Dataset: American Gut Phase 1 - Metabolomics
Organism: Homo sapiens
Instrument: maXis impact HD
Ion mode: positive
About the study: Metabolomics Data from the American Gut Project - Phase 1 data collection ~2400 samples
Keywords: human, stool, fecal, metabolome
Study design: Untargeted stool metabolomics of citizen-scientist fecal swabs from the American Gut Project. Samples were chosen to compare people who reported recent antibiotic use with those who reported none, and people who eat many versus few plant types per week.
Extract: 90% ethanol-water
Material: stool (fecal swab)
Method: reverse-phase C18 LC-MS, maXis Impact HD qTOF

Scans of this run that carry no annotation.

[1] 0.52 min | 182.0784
96.0402 10
103.0361 14
109.0666 9
112.0864 10
113.9603 9
119.0466 11
119.0694 23
123.0383 15
136.0778 60
137.0485 8
137.0730 8
138.0487 9
139.0551 11
141.9609 14
147.0625 9
148.0378 9
159.9723 14
163.0952 8
165.0535 100
166.0531 11
166.8318 9
167.0403 22

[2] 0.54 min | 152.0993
89.0589 100
90.0603 15
110.0077 12
110.9742 8
133.0819 8

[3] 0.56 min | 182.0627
88.9559 8
89.0567 11
97.9662 20
103.0108 6
103.0417 8
113.9576 15
119.0708 18
136.0715 9
140.0443 6
141.9571 13
147.0622 8
155.9743 5
159.9648 16
165.0380 13
165.0748 52
167.0423 17
182.0652 100

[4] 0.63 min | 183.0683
95.0587 20
97.9663 52
113.9615 40
119.0688 38
125.0499 18
130.9406 16
131.9714 11
138.0924 13
139.0666 26
141.9581 97
147.0522 15
154.0739 47
159.9691 100
162.0301 15
165.0432 22
165.0705 14
167.0430 44
167.0791 12

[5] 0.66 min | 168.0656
84.9594 8
89.0588 34
102.9731 7
108.0689 7
109.0984 11
126.9499 7
133.0778 6
140.0687 7
149.0236 7
149.0436 10
151.0954 100
153.0005 12
168.0647 18

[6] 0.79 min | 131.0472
84.0428 7
84.0835 15
86.0833 9
86.0971 6
88.0133 9
100.9435 7
102.0467 6
103.0173 6
103.0531 100
104.0566 15
113.9582 6
117.0455 11
118.9964 6
131.0463 70

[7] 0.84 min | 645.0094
120.0783 40
178.1226 35
196.0757 43
244.0813 34
252.9232 41
368.1273 43
374.1280 32
398.4455 43
404.9205 35
405.1354 49
423.1316 35
475.0193 35
478.0512 41
494.2238 28
523.1486 41
536.0056 31
553.0992 32
568.9075 31
622.0408 38
642.2345 63
643.2399 93
645.0054 100

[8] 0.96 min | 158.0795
89.9597 8
106.9896 20
111.0426 6
112.0752 29
113.9583 4
116.0663 5
125.0023 14
128.9498 10
130.0451 5
131.0868 9
158.0782 100

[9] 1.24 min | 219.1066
118.9166 13
154.0768 12
158.9197 15
164.9860 9
217.1057 100
219.1037 38

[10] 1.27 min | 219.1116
145.1021 23
168.9229 21
173.1296 17
176.9950 18
178.9338 33
189.0508 26
193.0610 26
194.9942 19
200.0950 34
200.1307 24
202.1015 26
217.1021 100

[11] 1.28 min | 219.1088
90.0575 10
100.0206 14
110.0691 10
118.0399 13
148.0487 18
155.0663 11
156.0908 18
173.0480 8
177.0229 10
177.9483 10
200.0904 10
217.1017 100
219.1064 92

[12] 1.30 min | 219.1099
84.9586 16
107.9808 15
131.0664 18
148.0601 35
161.0984 16
177.0047 22
200.1263 12
217.1014 100
219.1081 84

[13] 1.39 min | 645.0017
242.0305 22
247.0006 34
299.0358 33
304.9423 39
351.1064 29
399.0255 25
445.0282 29
473.1515 55
489.8493 38
514.2671 24
525.0654 20
529.1351 21
544.1319 29
548.0107 39
569.4544 29
599.2452 22
607.0323 27
639.0513 19
642.1101 33
643.2184 22
645.0042 100

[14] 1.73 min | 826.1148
205.0837 14
254.9245 8
278.1202 8
282.0288 7
328.8204 7
401.1276 7
418.1332 8
425.0084 10
427.0018 9
478.0023 7
497.9236 10
511.9351 7
529.1420 8
558.0251 8
592.9507 7
622.0250 100
623.0314 14
623.0661 19
681.9955 10
712.8182 9
713.5223 10
721.3406 8

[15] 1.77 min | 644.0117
129.0512 12
169.0629 9
170.0764 8
175.0333 6
207.0171 10
325.1297 9
337.1724 7
348.9647 6
377.1131 12
420.9899 7
421.9824 7
425.8588 8
446.0042 6
464.1716 11
480.9644 8
481.1382 6
497.1631 9
508.9888 8
527.0941 6
565.9899 6
638.9787 15
644.0134 100

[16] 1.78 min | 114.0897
78.0045 6
79.0538 6
90.9431 11
97.0592 6
100.9413 11
108.9599 4
114.0910 100

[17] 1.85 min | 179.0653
91.0537 32
103.9471 39
119.0462 100
137.1319 41
177.0315 44

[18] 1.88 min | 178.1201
91.0522 13
119.0481 10
125.9631 5
133.0653 7
136.9283 7
146.0385 6
149.0096 7
161.0671 7
178.1197 100

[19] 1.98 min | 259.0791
84.9586 16
100.0194 21
131.9668 21
164.9092 18
183.0295 10
213.0998 13
214.0911 20
230.2497 21
234.9534 18
259.0757 100

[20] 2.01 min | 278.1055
112.9894 12
132.0131 11
137.0514 9
161.1305 15
162.9045 18
173.0918 15
201.0543 9
201.0901 20
219.1297 19
231.1163 9
233.1392 13
256.1066 18
259.1098 11
259.1443 13
267.8924 18
276.1135 100

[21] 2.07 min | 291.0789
85.0289 8
139.0112 8
147.1216 8
151.9080 8
155.0458 8
170.9055 9
176.0679 8
180.0585 8
184.0683 10
185.0436 8
186.9973 9
215.0805 16
221.0716 8
231.0810 9
245.1204 11
248.9770 9
265.1026 16
266.9208 8
266.9478 9
289.0869 100
289.2089 11
291.0811 50

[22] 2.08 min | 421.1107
114.9657 9
150.0237 10
171.0124 10
195.0590 6
215.0136 9
217.1011 10
239.0831 9
277.0597 7
278.1242 5
304.0699 9
310.0863 6
313.1914 7
316.0265 9
317.1744 8
325.2369 11
345.0172 5
349.1115 13
356.1761 8
356.9502 7
364.8998 8
409.0600 8
421.1150 100

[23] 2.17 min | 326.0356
132.0765 10
178.1241 10
180.0626 9
188.0078 15
203.0753 9
232.0239 15
233.0367 21
246.0070 11
246.0479 13
251.8416 11
251.9990 13
261.0232 11
262.0292 11
277.0237 10
279.9938 29
295.0148 12
308.0299 29
309.0333 9
310.1803 15
324.1461 18
324.1986 10
326.0394 100

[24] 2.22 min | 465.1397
123.1143 5
138.9650 5
143.0258 5
189.1082 7
224.0969 7
225.0064 17
227.9408 7
239.1409 8
240.8837 5
247.0382 6
261.1274 7
271.3304 7
327.1458 6
353.1359 5
359.1237 12
362.1280 6
371.1617 5
399.1229 5
408.1280 5
445.2109 5
463.1667 5
465.1350 100

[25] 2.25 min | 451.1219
75.0440 8
142.9362 6
143.0693 9
149.1312 5
151.0894 6
207.0492 6
255.0539 5
267.0236 5
280.0722 6
288.0927 6
300.9413 6
331.1704 12
337.1348 5
338.0380 5
349.8405 7
370.9828 6
372.1656 6
384.1118 8
412.0825 7
433.1435 6
449.1495 10
451.1179 100

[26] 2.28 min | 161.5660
79.0548 12
98.9581 12
117.0399 17
118.0951 28
124.9923 11
126.0413 53
131.0067 23
132.9578 15
139.0515 100
140.0551 28
141.9544 13
143.0018 15
145.0165 35
148.0535 35
156.9666 17
157.0128 12

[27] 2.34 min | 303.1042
84.9580 5
111.0385 5
125.0207 4
125.0695 5
130.0876 6
135.1199 8
140.0671 6
140.1049 6
146.9349 7
175.0450 6
199.1400 5
199.1706 6
201.0606 5
223.1808 5
223.9728 6
242.1143 4
243.1349 7
246.0442 4
262.0858 5
287.1085 5
301.0754 5
303.1045 100

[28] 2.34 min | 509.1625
100.8531 11
128.0524 9
140.8171 11
183.0742 9
218.0483 10
218.0668 10
231.1198 12
270.0220 10
270.1538 10
285.0993 9
326.0518 11
327.1967 19
329.2131 12
346.0298 10
363.1709 11
393.2154 10
409.1566 10
411.1183 10
415.2975 10
449.0773 9
507.1821 15
509.1618 100

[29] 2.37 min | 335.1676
114.0636 11
117.0949 14
132.0825 11
156.0752 8
173.0915 9
181.0526 10
182.0856 8
188.0686 11
226.0912 8
250.1087 12
265.1501 9
271.1137 9
274.1154 9
289.1585 11
295.1237 11
303.1384 29
311.0399 9
333.0788 9
333.1155 8
333.1462 10
333.1971 15
335.1653 100

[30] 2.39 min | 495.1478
128.0677 3
133.0825 7
140.0750 3
148.0880 3
182.0710 3
210.8913 4
287.1356 3
313.1084 3
321.1024 6
339.0898 4
346.1146 4
375.1940 12
390.9843 3
406.0968 3
410.1892 3
419.1595 4
426.2663 4
430.1906 3
433.2264 4
456.0654 3
493.2216 5
495.1497 100

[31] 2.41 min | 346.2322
89.0588 28
133.0847 37
134.0879 3
177.1109 15
178.1138 2
221.1377 5
239.1488 3
283.1735 4
327.2001 100
328.2036 28
329.2059 6
344.2272 8

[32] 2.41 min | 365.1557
182.0826 3
319.1320 4
346.1348 2
363.1624 100
365.1566 63

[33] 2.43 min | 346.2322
89.0589 28
133.0848 33
134.0887 3
177.1109 16
221.1371 4
239.1480 3
283.1732 3
327.2000 100
328.2037 25
329.2046 4
344.2266 7

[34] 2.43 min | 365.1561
305.1545 10
306.1579 2
363.1620 100
365.1581 28

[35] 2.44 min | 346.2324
89.0589 40
90.0619 2
133.0847 42
134.0885 3
177.1107 16
178.1143 2
221.1368 4
239.1474 3
283.1721 2
327.1999 100
328.2035 28
329.2065 5
344.2265 7

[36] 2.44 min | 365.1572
305.1559 15
363.1617 100
365.1595 13

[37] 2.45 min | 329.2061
87.0443 3
89.0590 88
90.0614 7
133.0848 100
134.0881 10
177.1106 40
178.1140 3
195.1243 4
221.1350 7
239.1487 9
283.1736 8
327.1997 97
329.2062 3

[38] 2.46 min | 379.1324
115.0545 3
117.0694 3
117.9960 3
132.0785 3
154.9326 3
155.1083 3
163.0273 3
187.0588 3
189.0377 5
221.0693 3
230.0864 5
262.9518 3
277.0916 8
283.1077 3
291.0863 3
319.1317 16
320.1465 3
321.1184 4
321.1465 6
333.9194 4
377.1393 100
379.1315 73

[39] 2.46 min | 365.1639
305.1564 14
306.1577 2
363.1612 100
365.1629 7

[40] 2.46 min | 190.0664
84.9573 4
115.0690 5
126.0483 6
129.0858 5
130.0477 5
139.0515 30
142.0567 7
144.9644 8
145.0175 5
148.0388 5
161.0657 29
162.0662 7
167.1254 6
167.9729 7
168.0575 6
169.1432 6
190.0660 100

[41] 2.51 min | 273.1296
119.0613 6
128.0690 4
147.1136 6
167.0885 5
175.1426 5
179.0710 4
183.0662 5
197.0157 4
203.0589 6
208.0480 5
212.9501 5
217.1513 6
228.0686 8
245.0741 4
245.8768 3
255.1134 5
273.1301 100

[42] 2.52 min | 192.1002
91.0528 8
146.0593 36
150.0913 11
174.0924 6
192.0988 100

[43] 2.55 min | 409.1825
407.1880 100
409.1819 73

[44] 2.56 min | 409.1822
349.1808 8
350.1864 2
407.1882 100
409.1828 51

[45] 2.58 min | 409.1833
349.1830 11
407.1883 100
409.1827 15

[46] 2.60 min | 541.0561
116.0275 2
156.0105 42
157.0109 4
158.0070 3
271.0306 100
272.0353 12
273.0255 11
459.2816 3
539.2674 3

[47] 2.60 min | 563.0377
135.9248 3
159.1137 2
161.0682 2
199.9590 2
215.0793 2
241.0924 2
250.0028 2
257.1084 2
271.0274 3
292.9621 3
293.0124 100
293.2007 4
294.0130 11
295.0064 8
295.0685 3
297.1897 3
309.9526 2
346.9934 2
443.9787 3
481.2601 40
482.2664 11
543.1102 3

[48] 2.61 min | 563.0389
94.0700 3
156.0109 3
157.1017 5
169.0834 3
223.0574 3
240.9831 3
251.1030 3
271.0341 8
293.0137 100
294.0150 21
295.0107 9
311.0228 4
324.6707 3
345.0025 4
441.1092 3
443.0997 4
480.9833 3
481.2599 45
482.2589 9
484.2784 4
485.1296 3
550.2836 3

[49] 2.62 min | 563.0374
89.0589 3
159.1187 4
219.1239 3
271.0513 5
272.1285 3
279.1336 3
293.0133 100
294.0121 15
295.0110 3
297.1598 5
300.9897 3
311.0234 3
397.2297 4
419.1690 3
443.1007 3
480.6642 3
481.2654 18
482.2641 9
521.7651 4
526.1476 3
545.2379 3
560.2482 3

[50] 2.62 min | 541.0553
120.0583 3
144.0922 4
156.0100 55
157.0117 6
158.0014 3
208.1739 4
258.9787 3
269.0802 4
269.1249 5
271.0302 100
272.0333 10
273.0226 12
273.1265 8
296.1140 4
299.1711 3
343.1125 3
365.9180 3
396.1319 3
433.2231 3
459.2094 4
459.2719 6
539.2716 9

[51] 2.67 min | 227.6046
100.9887 12
119.0058 7
126.0436 16
139.0539 28
145.0146 41
153.0669 10
161.0630 65
163.0257 33
174.0723 9
180.0964 8
181.1354 8
183.0721 59
186.9530 14
189.0443 34
205.0659 22
205.0910 100
206.0960 8
207.0527 96
207.0935 7
208.0604 9
208.0923 9
226.0854 11

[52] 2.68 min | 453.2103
393.2096 9
451.2136 100
453.2084 47

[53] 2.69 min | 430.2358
89.0588 34
133.0846 37
177.1109 17
221.1374 6
265.1629 2
309.1890 2
327.1996 3
371.2264 3
415.2530 100
416.2568 11

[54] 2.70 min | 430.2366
89.0587 34
103.0374 5
131.0690 2
133.0850 36
177.1112 16
221.1367 6
265.1624 3
327.2005 3
371.2270 3
415.2529 100
416.2569 11

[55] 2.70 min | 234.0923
81.0667 6
93.0675 6
104.0270 6
126.0404 7
137.0402 8
138.0316 12
147.0354 21
158.9697 7
159.0448 7
161.0642 20
163.0271 10
167.9023 9
174.0730 15
183.0751 8
189.0450 16
190.0656 12
198.0773 12
205.0137 10
207.0571 13
207.0992 8
215.1411 14
234.0935 100

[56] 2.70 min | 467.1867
141.9946 5
161.0597 4
188.0703 4
201.1236 4
205.0155 6
220.0927 5
239.0369 4
247.0381 4
277.0911 5
285.0429 6
333.1161 8
349.2574 4
357.0821 6
367.2092 6
433.1931 4
433.5285 6
449.2046 6
450.2085 4
464.2456 5
465.1935 83
465.2598 6
467.1839 100

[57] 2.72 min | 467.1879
99.0434 3
119.0442 3
168.0813 5
199.0956 3
225.0607 3
227.0295 3
233.0625 4
251.0943 4
286.1029 3
316.0719 3
327.1462 3
349.1938 6
382.1187 3
401.1433 4
407.1877 14
408.1898 5
434.2609 3
448.2819 4
449.2037 3
458.1815 3
465.1943 100
467.1883 54

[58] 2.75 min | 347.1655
81.0682 5
132.0881 4
143.0278 4
161.9713 4
176.9624 5
195.0244 5
201.1050 6
207.0470 4
216.7912 5
240.0226 4
248.1627 5
249.1003 4
271.1668 5
284.1341 5
287.1500 4
293.1447 4
301.0919 4
322.1010 4
335.0526 5
336.1501 4
345.1497 12
347.1688 100

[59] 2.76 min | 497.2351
87.0429 2
89.0589 2
393.2098 2
451.2190 2
495.2399 71
497.2345 100

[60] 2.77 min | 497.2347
451.2170 3
495.2411 86
497.2353 100
